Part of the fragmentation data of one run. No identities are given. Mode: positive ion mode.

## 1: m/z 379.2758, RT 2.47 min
{"peak_list": [[321.2086, 100], [379.2738, 99], [280.0957, 66], [279.0915, 21], [296.1636, 14], [258.9694, 11], [214.9502, 11], [337.1905, 10], [201.0458, 9], [101.1113, 8], [84.0827, 8], [338.2071, 8], [236.1472, 6], [280.1633, 5], [196.9457, 5], [154.9315, 5], [212.0936, 4], [319.1467, 4]]}

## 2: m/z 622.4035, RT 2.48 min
{"peak_list": [[622.4068, 100], [184.0733, 25], [506.2955, 2], [562.3216, 2], [503.2502, 1], [104.1074, 1], [459.2236, 1]]}

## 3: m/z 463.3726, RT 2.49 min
{"peak_list": [[403.2150, 100], [463.3775, 42], [427.3471, 9], [342.0175, 4]]}

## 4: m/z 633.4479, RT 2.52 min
{"peak_list": [[633.4481, 100], [616.1815, 29], [59.0630, 4], [353.1990, 4], [571.1851, 3], [355.2126, 3], [498.1474, 3], [615.1628, 3], [557.1533, 2], [571.3410, 2], [498.1704, 1], [589.2652, 1], [299.1427, 1]]}

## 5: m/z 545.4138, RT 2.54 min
{"peak_list": [[545.4131, 100], [485.2165, 24], [441.1890, 9], [509.3040, 4], [486.2208, 4], [485.3063, 4], [474.4387, 4], [441.1355, 4], [327.2360, 3], [527.1338, 3], [510.3860, 3], [501.1525, 3], [487.3029, 3], [485.3607, 3], [528.3805, 2], [184.0826, 2], [321.2180, 2]]}

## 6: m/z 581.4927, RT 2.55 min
{"peak_list": [[464.3184, 100], [440.3445, 76], [370.3625, 75], [521.3219, 49], [482.3327, 44], [460.2177, 41], [421.2686, 41], [521.2727, 37], [341.2982, 35], [59.0624, 35], [545.4779, 32], [440.3612, 25], [564.4091, 23], [563.4355, 17], [545.3560, 11], [545.4186, 11], [525.2059, 11], [521.1769, 11], [521.1995, 11], [100.1118, 10], [135.1155, 8], [295.0948, 8]]}

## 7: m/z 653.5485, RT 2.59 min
{"peak_list": [[653.5459, 100], [59.0633, 11], [184.0733, 8], [522.4178, 3], [355.1526, 1]]}

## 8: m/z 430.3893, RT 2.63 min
{"peak_list": [[430.3944, 100], [311.2973, 87], [100.1120, 22], [367.3630, 20], [310.2217, 13], [395.3537, 6], [310.2032, 6], [88.1144, 6], [309.2221, 4]]}

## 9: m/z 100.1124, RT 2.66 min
{"peak_list": [[55.0576, 100], [83.0869, 73], [100.1138, 69], [53.0417, 4]]}

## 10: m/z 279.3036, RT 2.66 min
{"peak_list": [[98.9762, 100], [159.0329, 77], [149.0229, 59], [158.9966, 59], [201.0466, 51], [219.0528, 22], [219.0885, 20], [173.0532, 8], [219.0165, 7], [205.0857, 5]]}

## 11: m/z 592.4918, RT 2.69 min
{"peak_list": [[557.4565, 100], [575.4693, 98], [592.4838, 51], [403.3538, 18], [539.4479, 17], [475.3900, 13], [279.2316, 9], [521.4330, 7], [171.1013, 5], [371.3333, 4], [389.3428, 4], [265.2163, 4]]}

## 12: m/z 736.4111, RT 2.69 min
{"peak_list": [[736.4125, 100], [618.1862, 20], [617.1630, 17], [676.2474, 14], [617.2086, 13], [618.1645, 10], [616.1685, 10], [100.1102, 8], [184.0723, 7], [617.1896, 7], [630.1526, 5], [658.4033, 3], [632.1567, 3]]}

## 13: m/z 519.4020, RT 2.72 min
{"peak_list": [[519.4036, 100], [239.1640, 19], [303.2350, 10], [100.1106, 7]]}

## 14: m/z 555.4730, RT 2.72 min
{"peak_list": [[555.4700, 100], [59.0625, 20], [100.1164, 4]]}

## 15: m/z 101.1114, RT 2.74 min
{"peak_list": [[101.1130, 100], [84.0912, 44], [56.0611, 39], [55.0570, 22], [59.0634, 17], [83.0900, 4], [54.0497, 3], [53.0406, 2]]}

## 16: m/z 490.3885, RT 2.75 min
{"peak_list": [[490.3940, 100], [100.1130, 72], [83.0844, 12]]}

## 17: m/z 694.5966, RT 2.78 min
{"peak_list": [[694.5978, 100], [579.5378, 28], [100.1127, 11], [595.5013, 4], [577.4750, 3], [658.4378, 3], [279.2278, 3], [634.4548, 2], [634.4307, 2], [184.0637, 2], [83.0886, 1], [297.2388, 1], [184.0756, 1], [579.4975, 1]]}

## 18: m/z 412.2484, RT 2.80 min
{"peak_list": [[412.2479, 100], [100.1123, 100], [395.2008, 12], [83.0874, 5]]}

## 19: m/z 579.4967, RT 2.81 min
{"peak_list": [[579.4941, 100], [561.4802, 26], [519.2462, 11], [561.5029, 7], [59.0631, 6], [433.2538, 5], [403.3512, 4], [100.1133, 3], [519.3717, 3], [110.1061, 2], [233.2174, 2]]}

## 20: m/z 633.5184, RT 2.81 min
{"peak_list": [[633.5195, 100], [59.0629, 12], [353.1978, 8], [571.1733, 5], [616.1799, 5], [355.1987, 3], [498.1588, 3], [573.3004, 3], [573.3602, 3], [631.4679, 2], [615.4124, 2], [337.2036, 2], [492.3595, 1], [616.1514, 1]]}

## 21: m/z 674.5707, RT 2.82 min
{"peak_list": [[674.5693, 100], [100.1124, 21], [184.0747, 14], [616.1727, 9], [614.1862, 6], [614.4225, 5], [614.1675, 4], [279.2381, 3], [575.4585, 2], [557.4390, 2], [638.4582, 1], [614.4072, 1], [575.3907, 1], [575.4111, 1]]}

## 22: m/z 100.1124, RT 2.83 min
{"peak_list": [[55.0578, 100], [100.1147, 74], [83.0876, 73]]}

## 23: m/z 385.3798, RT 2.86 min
{"peak_list": [[324.3245, 100], [385.3779, 94], [59.0613, 15], [97.1018, 4]]}

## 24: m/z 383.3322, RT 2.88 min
{"peak_list": [[383.3268, 100], [135.1171, 6], [296.1995, 6], [130.9369, 6], [100.1100, 4], [81.0727, 3], [127.0832, 3], [201.0528, 3]]}

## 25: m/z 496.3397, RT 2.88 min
{"peak_list": [[496.3356, 100], [478.3382, 12], [104.1039, 5]]}

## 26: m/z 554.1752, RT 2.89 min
{"peak_list": [[371.1018, 100], [355.0698, 81], [281.0511, 29], [554.1721, 27], [223.0628, 27], [267.0004, 26], [207.0317, 14], [519.1387, 7], [537.1351, 6], [537.1653, 6], [445.1129, 4]]}

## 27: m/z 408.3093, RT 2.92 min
{"peak_list": [[408.3058, 100], [250.1763, 99], [221.1762, 75], [266.1737, 52], [362.3019, 29], [149.0256, 25], [391.2791, 20], [94.0284, 14], [366.2006, 11], [222.1836, 9], [192.1372, 8], [278.1940, 7], [81.0212, 7], [206.1427, 6], [195.1281, 6], [406.2887, 6], [391.3449, 6], [149.0147, 5], [220.1664, 4]]}

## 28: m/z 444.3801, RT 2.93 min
{"peak_list": [[444.3745, 100], [59.0634, 32], [408.3948, 6], [299.1651, 3], [100.1128, 2], [115.0755, 2]]}

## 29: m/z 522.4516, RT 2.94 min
{"peak_list": [[505.4246, 100], [469.3997, 89], [504.4080, 36], [184.0730, 36], [487.4020, 25], [487.4196, 25], [522.4577, 24], [104.1117, 24], [451.3684, 10], [381.3496, 9], [137.1344, 8], [69.0686, 8], [100.1111, 7]]}

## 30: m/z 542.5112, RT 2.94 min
{"peak_list": [[542.5108, 100], [525.4550, 51], [100.1132, 49], [507.4403, 37], [471.4197, 34], [461.4310, 30], [507.3366, 21], [489.4356, 17], [489.4172, 14], [489.4634, 14], [227.1950, 7], [507.4238, 7], [443.4184, 7], [88.1152, 6], [281.2403, 5], [482.3472, 5], [225.1895, 5], [482.3683, 3]]}

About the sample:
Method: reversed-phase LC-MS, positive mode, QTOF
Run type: pooled QC
Project: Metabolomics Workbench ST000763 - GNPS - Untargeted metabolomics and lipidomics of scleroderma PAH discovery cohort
